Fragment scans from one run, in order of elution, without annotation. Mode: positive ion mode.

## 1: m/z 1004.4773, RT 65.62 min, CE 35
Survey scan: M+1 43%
677.519; 4,
695.313; 44,
806.424; 3,
824.399; 13,
840.850; 2,
842.279; 100,
857.351; 8,
986.223; 4

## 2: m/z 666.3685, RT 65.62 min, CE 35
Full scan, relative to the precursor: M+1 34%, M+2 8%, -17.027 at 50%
192.962; 21,
215.193; 19,
289.185; 15,
295.352; 27,
315.244; 20,
325.294; 77,
353.085; 19,
404.113; 14,
422.286; 17,
455.204; 59,
469.253; 86,
496.322; 20,
528.994; 19,
536.434; 18,
561.322; 29,
568.923; 32,
628.847; 13,
630.325; 27,
631.293; 81,
634.314; 20,
648.040; 100,
648.834; 28

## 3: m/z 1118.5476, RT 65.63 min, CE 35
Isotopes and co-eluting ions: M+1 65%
705.340; 9,
776.410; 3,
793.857; 12,
794.504; 57,
818.489; 2,
836.213; 3,
902.462; 5,
920.440; 7,
938.262; 4,
955.621; 12,
956.303; 100,
1082.418; 6,
1100.341; 4

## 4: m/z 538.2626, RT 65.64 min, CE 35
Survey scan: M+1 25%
328.306; 3,
356.310; 8,
374.264; 100,
392.326; 2,
520.244; 4

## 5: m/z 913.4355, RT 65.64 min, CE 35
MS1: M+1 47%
630.337; 5,
664.404; 13,
735.287; 8,
753.351; 100,
777.351; 2,
795.383; 3,
861.425; 5,
879.172; 4,
897.251; 3

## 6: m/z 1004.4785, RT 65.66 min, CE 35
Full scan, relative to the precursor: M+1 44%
677.415; 4,
694.483; 4,
695.489; 44,
713.329; 3,
806.346; 2,
823.782; 4,
824.433; 14,
841.528; 13,
842.303; 100,
857.351; 9,
986.209; 6

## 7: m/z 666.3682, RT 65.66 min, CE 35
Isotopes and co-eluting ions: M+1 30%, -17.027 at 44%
266.221; 14,
300.355; 20,
307.307; 22,
325.226; 17,
409.731; 18,
436.312; 15,
452.999; 18,
455.037; 19,
469.264; 78,
503.315; 44,
511.395; 24,
536.587; 16,
568.168; 16,
603.207; 15,
611.039; 20,
631.287; 100,
633.260; 42,
634.242; 28,
636.867; 37,
642.531; 33,
647.916; 96,
648.712; 51

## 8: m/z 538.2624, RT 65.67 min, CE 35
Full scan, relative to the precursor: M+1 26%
269.147; 3,
356.235; 8,
372.387; 3,
374.210; 100,
392.269; 3,
520.001; 4

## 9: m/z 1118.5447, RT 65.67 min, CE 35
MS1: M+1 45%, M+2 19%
671.350; 5,
705.337; 6,
776.300; 3,
794.318; 70,
818.446; 4,
836.361; 2,
884.471; 3,
902.500; 6,
920.472; 7,
938.311; 3,
956.258; 100,
1064.467; 2,
1082.347; 8

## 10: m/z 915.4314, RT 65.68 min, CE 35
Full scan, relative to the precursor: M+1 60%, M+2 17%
630.302; 4,
664.416; 12,
735.283; 8,
753.314; 100,
861.291; 3,
879.285; 4,
897.503; 2

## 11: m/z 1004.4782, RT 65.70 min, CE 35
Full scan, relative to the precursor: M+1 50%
592.176; 2,
677.340; 6,
695.301; 51,
713.354; 4,
767.241; 3,
806.395; 3,
824.370; 23,
841.752; 19,
842.361; 100,
856.685; 2,
857.303; 9,
929.372; 3,
986.203; 6

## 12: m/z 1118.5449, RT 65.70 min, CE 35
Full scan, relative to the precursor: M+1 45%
671.414; 5,
705.270; 10,
776.187; 5,
792.496; 3,
794.288; 85,
818.484; 3,
836.400; 4,
884.455; 2,
902.451; 5,
920.434; 9,
938.538; 5,
954.350; 2,
955.837; 35,
956.491; 100,
998.407; 2,
1064.463; 3,
1082.356; 6,
1100.491; 3

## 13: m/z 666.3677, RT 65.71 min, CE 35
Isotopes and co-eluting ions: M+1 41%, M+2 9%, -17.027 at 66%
197.196; 21,
241.244; 17,
263.138; 23,
325.184; 45,
349.988; 20,
453.205; 36,
461.127; 24,
491.303; 29,
503.528; 17,
504.502; 55,
521.368; 27,
529.337; 82,
534.358; 21,
556.827; 80,
569.824; 27,
576.296; 76,
604.273; 54,
616.656; 21,
625.290; 29,
631.594; 48,
647.602; 41,
648.633; 100

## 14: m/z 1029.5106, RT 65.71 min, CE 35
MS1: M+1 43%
558.443; 3,
592.450; 20,
738.268; 76,
780.385; 7,
786.342; 2,
792.502; 4,
846.313; 3,
849.295; 10,
867.367; 100,
900.342; 38,
954.424; 5,
957.689; 2,
975.616; 3

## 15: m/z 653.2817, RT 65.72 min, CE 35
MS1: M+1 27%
271.129; 100,
272.079; 65,
273.067; 55,
323.336; 3,
365.418; 3,
405.310; 6,
413.227; 5,
435.216; 5,
465.318; 12,
469.510; 3,
490.468; 4,
493.294; 7,
519.405; 8,
520.255; 15,
521.132; 85,
552.147; 4,
567.243; 4,
588.431; 4,
595.391; 7,
617.257; 13,
634.410; 6,
635.221; 65

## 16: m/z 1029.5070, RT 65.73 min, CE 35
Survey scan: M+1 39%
558.300; 3,
592.384; 24,
618.589; 2,
663.409; 2,
738.352; 71,
754.195; 2,
762.374; 2,
780.647; 3,
792.269; 4,
849.565; 8,
867.322; 100,
900.281; 48,
954.381; 3

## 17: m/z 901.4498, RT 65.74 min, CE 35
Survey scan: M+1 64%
616.412; 10,
650.349; 14,
721.384; 11,
739.400; 100,
763.493; 4,
829.471; 2,
847.405; 7,
865.561; 4,
883.417; 3

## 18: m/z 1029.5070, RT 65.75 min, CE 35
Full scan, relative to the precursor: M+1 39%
558.787; 2,
559.670; 4,
592.437; 7,
593.455; 16,
663.712; 3,
738.369; 23,
739.345; 54,
775.439; 2,
781.022; 4,
792.412; 2,
798.301; 3,
847.475; 2,
850.385; 17,
865.607; 3,
867.364; 20,
868.334; 100,
900.432; 14,
901.408; 50,
955.508; 5,
958.087; 2,
994.339; 3,
1012.380; 5

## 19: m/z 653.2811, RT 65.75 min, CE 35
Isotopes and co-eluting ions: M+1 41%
271.085; 100,
272.120; 54,
273.029; 69,
353.166; 4,
376.955; 4,
404.812; 3,
434.990; 5,
454.405; 3,
473.366; 3,
477.171; 5,
481.003; 4,
491.017; 3,
503.034; 3,
519.172; 30,
520.592; 45,
521.252; 66,
548.083; 3,
593.505; 7,
616.748; 6,
635.232; 40,
636.340; 10,
644.298; 6

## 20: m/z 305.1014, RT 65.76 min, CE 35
203.014; 100,
287.161; 2

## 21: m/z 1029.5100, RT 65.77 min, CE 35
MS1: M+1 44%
592.351; 20,
738.274; 77,
780.348; 5,
849.369; 10,
864.458; 2,
867.296; 100,
900.372; 53,
954.513; 4,
975.456; 2,
993.322; 2

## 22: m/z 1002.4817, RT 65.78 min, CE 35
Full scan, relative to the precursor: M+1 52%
590.156; 2,
675.413; 6,
693.414; 40,
711.145; 3,
765.371; 3,
822.346; 20,
840.310; 100,
855.397; 7,
927.523; 4,
984.007; 4,
984.708; 3

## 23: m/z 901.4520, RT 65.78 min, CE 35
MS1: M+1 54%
616.387; 7,
650.445; 14,
704.629; 2,
721.521; 9,
739.260; 100,
763.393; 5,
829.447; 3,
847.410; 5,
865.428; 7

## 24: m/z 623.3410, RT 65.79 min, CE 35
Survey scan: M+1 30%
211.196; 7,
252.864; 8,
285.227; 14,
287.132; 8,
337.095; 7,
339.211; 7,
353.391; 7,
355.190; 10,
379.263; 8,
394.937; 8,
443.216; 11,
461.371; 38,
479.343; 21,
491.665; 7,
503.509; 7,
545.369; 10,
563.256; 7,
565.205; 8,
569.366; 23,
581.476; 8,
587.275; 70,
605.461; 100

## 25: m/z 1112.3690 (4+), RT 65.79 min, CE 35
535.300; 5,
639.301; 5,
648.446; 22,
673.013; 14,
704.907; 45,
705.536; 7,
859.249; 5,
859.979; 16,
907.297; 5,
949.320; 4,
1013.149; 37,
1050.812; 11,
1093.843; 6,
1180.993; 6,
1295.545; 6,
1363.803; 6,
1364.462; 12,
1408.316; 8,
1409.089; 5,
1518.302; 40,
1518.991; 100,
1550.825; 7

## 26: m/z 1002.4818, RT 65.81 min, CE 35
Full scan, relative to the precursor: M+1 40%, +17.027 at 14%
675.442; 4,
693.464; 48,
711.193; 2,
765.498; 3,
786.532; 2,
804.468; 3,
822.398; 18,
840.358; 100,
855.245; 7,
984.461; 4

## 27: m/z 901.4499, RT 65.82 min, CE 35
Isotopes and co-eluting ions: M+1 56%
616.402; 13,
650.424; 19,
704.326; 2,
721.389; 10,
739.300; 100,
763.373; 3,
812.287; 2,
847.302; 5,
865.428; 4

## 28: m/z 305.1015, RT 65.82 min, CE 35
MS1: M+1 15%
203.026; 100

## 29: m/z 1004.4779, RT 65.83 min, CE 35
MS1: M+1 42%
677.301; 3,
678.320; 3,
695.315; 14,
696.337; 37,
768.486; 3,
807.292; 3,
824.380; 7,
825.342; 15,
842.223; 13,
843.335; 100,
858.256; 5,
987.368; 5

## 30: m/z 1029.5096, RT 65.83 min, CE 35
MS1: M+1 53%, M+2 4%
592.367; 10,
593.407; 11,
664.482; 2,
738.315; 26,
739.401; 80,
755.101; 4,
781.429; 3,
793.526; 4,
850.425; 17,
867.697; 46,
868.425; 100,
892.542; 2,
900.339; 13,
901.315; 56,
910.412; 2,
955.370; 8,
976.436; 3,
1012.375; 2

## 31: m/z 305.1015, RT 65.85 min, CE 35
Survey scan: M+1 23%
202.980; 100,
287.117; 2

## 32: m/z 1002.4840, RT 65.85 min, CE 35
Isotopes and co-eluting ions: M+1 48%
675.471; 7,
693.394; 40,
711.265; 6,
765.456; 3,
804.361; 5,
822.302; 16,
840.327; 100,
855.116; 8,
984.168; 8

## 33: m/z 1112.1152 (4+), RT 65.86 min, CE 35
591.822; 5,
639.441; 3,
648.367; 15,
649.091; 5,
670.161; 3,
705.019; 22,
859.495; 12,
1012.660; 16,
1013.311; 4,
1015.837; 3,
1068.258; 3,
1182.586; 3,
1183.851; 3,
1296.023; 3,
1364.017; 4,
1408.802; 5,
1409.746; 4,
1486.470; 4,
1487.714; 3,
1518.765; 100,
1519.907; 10,
1520.775; 4

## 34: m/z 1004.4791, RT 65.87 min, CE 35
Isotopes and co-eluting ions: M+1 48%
695.353; 13,
696.451; 42,
714.603; 4,
750.113; 3,
768.300; 4,
787.992; 2,
824.391; 3,
825.431; 9,
842.682; 37,
843.526; 100,
857.525; 3,
858.232; 9,
930.205; 3,
987.281; 7

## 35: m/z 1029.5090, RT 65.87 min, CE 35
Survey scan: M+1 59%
557.622; 4,
592.560; 16,
593.466; 15,
618.281; 2,
635.893; 3,
738.713; 22,
739.350; 84,
781.501; 8,
847.493; 4,
850.498; 12,
865.331; 5,
867.594; 25,
868.364; 100,
900.915; 17,
901.521; 56,
910.562; 4,
916.540; 2,
976.691; 4,
994.363; 4,
1012.260; 5,
1019.503; 5

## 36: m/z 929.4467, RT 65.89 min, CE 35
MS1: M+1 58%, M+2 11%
644.405; 6,
678.376; 17,
749.364; 9,
767.372; 100,
791.477; 4,
875.327; 6,
893.435; 6,
911.419; 2

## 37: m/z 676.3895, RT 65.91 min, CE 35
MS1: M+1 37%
423.163; 7,
461.386; 67,
479.365; 60,
507.810; 12,
527.524; 15,
540.303; 8,
546.056; 10,
569.458; 8,
587.481; 26,
598.180; 8,
605.121; 14,
605.772; 9,
608.036; 9,
610.705; 9,
614.363; 11,
623.129; 100,
630.072; 18,
632.338; 11,
640.581; 18,
644.087; 18,
658.280; 63,
666.530; 15

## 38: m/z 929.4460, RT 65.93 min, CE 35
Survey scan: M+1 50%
642.344; 2,
644.461; 6,
677.780; 2,
678.471; 15,
749.225; 10,
766.590; 10,
767.302; 100,
809.188; 2,
875.445; 5,
893.446; 5,
911.315; 3

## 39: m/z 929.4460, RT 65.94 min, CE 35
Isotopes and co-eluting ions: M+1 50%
645.400; 6,
678.330; 3,
679.452; 11,
750.442; 11,
767.310; 19,
768.315; 100,
792.251; 4,
876.461; 4,
894.472; 4,
912.311; 3

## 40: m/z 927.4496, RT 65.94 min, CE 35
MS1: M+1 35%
644.427; 5,
658.365; 2,
676.411; 15,
747.398; 8,
765.343; 100,
789.352; 4,
873.406; 5,
891.468; 4,
909.576; 2

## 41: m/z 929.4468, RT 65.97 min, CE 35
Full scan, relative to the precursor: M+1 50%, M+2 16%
644.447; 7,
678.347; 17,
749.259; 10,
766.661; 7,
767.311; 100,
791.445; 3,
875.451; 5,
893.299; 6,
911.368; 3

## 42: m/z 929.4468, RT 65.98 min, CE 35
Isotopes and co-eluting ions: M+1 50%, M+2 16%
644.361; 3,
645.411; 5,
678.350; 6,
679.418; 16,
750.369; 9,
767.382; 23,
768.348; 100,
792.459; 2,
876.446; 7,
894.397; 6,
912.503; 3

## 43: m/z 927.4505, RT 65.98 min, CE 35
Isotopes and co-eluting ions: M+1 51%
644.296; 7,
676.417; 15,
747.326; 8,
765.307; 100,
789.370; 3,
807.282; 2,
873.477; 5,
891.363; 5,
909.272; 2

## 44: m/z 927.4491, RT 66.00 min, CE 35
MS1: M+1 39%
642.453; 2,
644.405; 6,
676.371; 15,
730.214; 2,
747.237; 8,
765.274; 100,
789.363; 3,
807.340; 2,
873.477; 5,
891.431; 3

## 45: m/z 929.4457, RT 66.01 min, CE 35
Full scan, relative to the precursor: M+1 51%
645.421; 6,
678.340; 4,
679.377; 14,
749.745; 3,
750.373; 6,
767.396; 20,
768.336; 100,
792.490; 3,
876.465; 4,
894.256; 5,
912.375; 2

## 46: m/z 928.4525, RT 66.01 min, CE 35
643.953; 2,
645.517; 6,
676.394; 3,
677.492; 20,
748.232; 14,
765.244; 21,
766.340; 100,
790.431; 3,
808.390; 3,
856.550; 3,
874.470; 5,
892.382; 4,
910.452; 4

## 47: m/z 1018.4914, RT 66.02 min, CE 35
297.311; 4,
310.100; 25,
419.410; 6,
461.503; 4,
472.087; 10,
477.164; 5,
511.332; 4,
606.487; 7,
691.552; 4,
709.435; 16,
727.204; 25,
766.208; 4,
820.411; 6,
837.572; 12,
838.400; 33,
856.198; 100,
889.211; 31,
938.331; 4,
943.467; 13,
957.965; 6,
982.503; 5,
1000.179; 33

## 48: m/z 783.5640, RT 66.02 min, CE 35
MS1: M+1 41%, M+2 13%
245.191; 30,
271.055; 91,
403.438; 38,
405.206; 52,
503.516; 73,
518.896; 38,
531.345; 32,
535.017; 62,
537.190; 42,
546.453; 27,
605.420; 29,
621.364; 58,
639.370; 44,
651.085; 27,
653.814; 27,
683.820; 27,
713.360; 26,
723.610; 49,
739.196; 64,
739.820; 29,
747.182; 30,
765.216; 100

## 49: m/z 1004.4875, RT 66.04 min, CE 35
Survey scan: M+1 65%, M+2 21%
677.277; 8,
695.353; 41,
767.702; 2,
806.448; 4,
823.842; 4,
824.476; 13,
841.713; 6,
842.419; 100,
857.216; 8,
986.273; 3

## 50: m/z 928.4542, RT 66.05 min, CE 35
643.162; 3,
644.239; 3,
645.292; 4,
659.299; 2,
676.314; 3,
677.366; 11,
731.050; 4,
748.425; 10,
765.657; 33,
766.423; 100,
790.303; 4,
874.399; 7,
892.481; 6,
910.271; 4

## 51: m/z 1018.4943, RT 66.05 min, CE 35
310.158; 37,
341.283; 4,
402.133; 4,
461.561; 6,
511.599; 4,
529.313; 9,
547.344; 6,
691.560; 9,
709.421; 19,
727.270; 23,
770.465; 5,
820.223; 13,
837.347; 5,
838.390; 20,
853.610; 7,
856.245; 100,
871.111; 4,
889.290; 23,
914.532; 6,
972.037; 12,
982.455; 13,
1000.335; 38

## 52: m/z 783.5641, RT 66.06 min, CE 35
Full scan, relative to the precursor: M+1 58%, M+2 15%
271.013; 24,
283.241; 41,
305.373; 15,
311.241; 24,
403.303; 36,
445.376; 15,
458.341; 17,
519.160; 82,
596.013; 32,
603.246; 64,
633.102; 31,
650.354; 100,
651.409; 30,
723.799; 17,
734.871; 45,
737.069; 33,
737.747; 28,
751.443; 25,
763.387; 15,
765.012; 96,
766.203; 26,
769.324; 19

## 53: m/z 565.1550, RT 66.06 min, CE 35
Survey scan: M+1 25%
271.089; 100,
403.085; 3,
433.134; 44,
483.509; 9,
484.392; 4,
546.227; 2,
547.193; 3

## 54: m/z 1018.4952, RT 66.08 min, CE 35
308.024; 5,
310.114; 38,
343.128; 4,
359.939; 5,
461.218; 6,
529.542; 4,
691.514; 4,
709.250; 20,
727.236; 26,
770.352; 9,
781.216; 4,
786.066; 5,
820.392; 13,
838.402; 27,
856.227; 100,
856.857; 4,
871.102; 4,
889.394; 19,
904.146; 4,
943.452; 15,
982.374; 9,
1000.338; 36

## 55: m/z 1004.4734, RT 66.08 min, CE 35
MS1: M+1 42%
620.330; 2,
677.196; 6,
694.768; 11,
695.442; 37,
824.291; 10,
841.250; 5,
842.370; 100,
857.392; 9,
875.458; 2,
986.282; 4

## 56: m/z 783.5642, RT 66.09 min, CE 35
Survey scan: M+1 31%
271.074; 43,
311.117; 12,
403.401; 79,
428.172; 9,
503.499; 26,
519.214; 30,
535.530; 9,
609.185; 12,
611.396; 17,
623.060; 19,
651.194; 100,
652.544; 10,
681.490; 15,
695.426; 11,
697.342; 11,
714.276; 38,
735.360; 13,
739.523; 20,
752.551; 16,
756.256; 9,
764.729; 54,
765.382; 20

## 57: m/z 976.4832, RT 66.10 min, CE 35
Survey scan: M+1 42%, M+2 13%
487.486; 3,
649.324; 3,
667.368; 49,
684.857; 5,
685.469; 14,
739.367; 5,
778.490; 3,
796.470; 9,
814.349; 100,
829.333; 12,
847.057; 6,
856.016; 2,
901.565; 3,
958.363; 5

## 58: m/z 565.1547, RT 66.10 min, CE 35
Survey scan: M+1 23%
271.050; 100,
403.270; 4,
433.086; 40,
483.514; 5,
547.223; 4

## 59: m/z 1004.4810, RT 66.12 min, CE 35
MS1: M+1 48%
677.397; 8,
695.342; 38,
713.401; 3,
767.490; 4,
824.380; 15,
842.384; 100,
857.350; 4,
875.157; 3,
986.303; 2

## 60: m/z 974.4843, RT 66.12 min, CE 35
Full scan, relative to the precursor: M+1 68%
487.406; 3,
564.447; 3,
649.334; 8,
667.412; 64,
685.364; 19,
726.375; 2,
739.481; 3,
778.393; 3,
796.461; 17,
813.801; 14,
814.430; 100,
829.209; 11,
847.267; 7,
958.350; 10

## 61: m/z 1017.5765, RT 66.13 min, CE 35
308.034; 27,
438.411; 9,
511.683; 7,
529.557; 6,
688.855; 7,
707.296; 6,
726.309; 20,
778.067; 8,
780.452; 13,
819.504; 7,
829.514; 11,
836.371; 14,
837.340; 39,
854.280; 30,
855.256; 100,
887.456; 8,
888.344; 37,
909.286; 13,
914.669; 8,
942.773; 8,
981.381; 14,
999.350; 86

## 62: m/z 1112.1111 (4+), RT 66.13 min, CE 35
592.015; 16,
639.952; 6,
648.247; 9,
695.946; 11,
696.870; 4,
704.829; 47,
705.659; 8,
784.151; 4,
907.393; 6,
989.647; 4,
1012.975; 20,
1013.784; 12,
1050.471; 7,
1094.425; 5,
1364.632; 5,
1408.696; 12,
1413.842; 9,
1511.208; 5,
1518.757; 100,
1519.449; 32,
1521.310; 6,
1575.428; 5

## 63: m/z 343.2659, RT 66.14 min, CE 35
307.222; 3,
315.392; 6,
325.284; 100

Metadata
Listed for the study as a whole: Petroselinum crispum, blank sample
Acquired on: LTQ-FT (Thermo Fisher Scientific)
Run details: cultivar: Paramount; treatment: greenhouse grown, 34S labeled; organism: Petroselinum crispum; tissue: shoot
Title: LC-MS analysis of parsley
Accession: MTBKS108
